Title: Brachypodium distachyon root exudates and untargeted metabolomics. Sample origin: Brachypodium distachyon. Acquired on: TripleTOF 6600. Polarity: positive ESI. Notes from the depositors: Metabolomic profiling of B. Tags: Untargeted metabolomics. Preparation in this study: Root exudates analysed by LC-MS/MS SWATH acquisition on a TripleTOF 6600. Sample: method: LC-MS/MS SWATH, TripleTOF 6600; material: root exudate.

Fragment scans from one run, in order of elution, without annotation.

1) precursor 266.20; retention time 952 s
>50%: 196.0617,198.1826,255.2396
15-50%: 79.0204,100.0749,101.9490,112.1102,117.0208,118.9225,133.9460,134.9393,136.9523,179.9612,180.9818,249.9796,251.9808
<15%: 57.0688,72.0797,84.0801,100.9124,127.1100,136.9355,179.1156,195.9436,196.9739,199.1843,253.9746,256.2423

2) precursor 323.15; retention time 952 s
>50%: 163.9841,173.1267,196.0619,218.0308
15-50%: 72.0798,86.0957,116.0692,120.0790,152.9429,154.9404,170.9156,172.9110,179.9614,234.0074,241.9971,249.9788,251.9791,313.1489
<15%: 100.0746,101.9486,138.0903,148.9607,164.9845,165.9811,166.0842,171.1464,253.9771,296.0427

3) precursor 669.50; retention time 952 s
>50%: 196.0619
15-50%: 218.0388,234.0146,413.0850,429.0624
<15%: 86.0957,197.0652,198.0587,202.1049,215.1352,236.0132,249.9793,251.9802,255.9965,271.9731,296.0427,374.2237,391.1144,393.2023,409.1773,414.0859,415.0818,416.2206,445.0311,447.0315,449.0305,608.1371,624.1135

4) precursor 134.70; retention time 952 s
>50%: 58.9876,62.9894,82.9905
15-50%: 50.9721,72.9364,74.9769,81.9897
<15%: 55.9338,57.9336,61.0095,62.0183,63.9928,64.9851,73.9735,75.9798,78.0119,84.9573,85.9619,86.9566,86.9696,88.9712,101.9968,102.9688,102.9958,103.9686,103.9944,104.9658,116.9091

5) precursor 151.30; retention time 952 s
>50%: 72.9368
15-50%: 55.9330,57.9336,59.9294,87.9039,102.9272
<15%: 61.0115,61.9268,62.0162,62.9886,71.9280,74.9351,84.0433,84.9573,100.9124,103.9377,116.9052,117.9143,118.9060,120.9233,124.9156,130.9501,132.9380,135.0280,135.9253,135.9471,137.9395,139.9401

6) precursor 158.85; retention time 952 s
>50%: 63.9974,79.0205
<15%: 56.9648,57.9343,58.0644,59.9292,61.0101,62.0180,62.9890,81.0155,100.0733,119.9171,120.9227,135.9458

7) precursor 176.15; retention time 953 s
>50%: 101.0017,134.9543
15-50%: 79.0209
<15%: 55.9343,56.9413,57.9335,58.9877,59.9289,61.0099,63.9977,70.0651,72.9352,85.9664,101.9210,101.9488,101.9994,102.9268,116.0479,117.0206,118.9213,119.9122,120.9223,121.9108,132.9363,135.9487,144.0439,172.0364,174.0520

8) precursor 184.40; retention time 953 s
>50%: 174.0045
15-50%: 79.0202,108.0295,118.9987,130.9516
<15%: 56.0478,61.0103,70.0646,84.9573,91.0538,100.0746,100.9885,101.9960,102.9145,102.9681,102.9970,103.9393,117.0184,131.9519,135.9468,144.9628,175.0055,179.0034,181.9518

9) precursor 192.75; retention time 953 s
>50%: 100.0743
15-50%: 70.0648,114.0902,152.0350,189.9819
<15%: 56.0496,57.0561,61.0103,72.9357,79.0199,86.0588,87.0670,100.9125,101.0764,108.0100,118.9219,119.9173,174.0047,175.0060,176.0006,188.1388

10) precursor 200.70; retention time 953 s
>50%: 100.0742,135.9462,197.0629,198.0584
15-50%: 57.9335,79.0200,101.0765,114.0900,119.9144,120.9229,137.9426,163.9529
<15%: 56.0485,59.9293,70.0652,71.0653,72.9347,87.0646,100.9900,102.9215,105.8993,115.0915,121.9098,122.9179,132.9373,154.0289,165.9474,199.0613

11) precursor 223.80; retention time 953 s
>50%: 103.0048,146.9937
15-50%: 104.0051,127.9658,142.9902,196.0597
<15%: 61.0095,62.0166,79.0203,87.9817,100.0737,100.9894,105.0002,108.0783,110.0929,126.9572,128.9437,130.9610,134.9530,147.9932,148.9906,174.0050,174.9504,178.1566,205.9520,218.0327,220.0304

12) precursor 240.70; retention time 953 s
>50%: 148.9610,163.9842
15-50%: 165.9823,196.0611,218.0297
<15%: 84.9592,85.9705,100.0736,149.9615,150.9569,164.9849,168.9126,174.0045
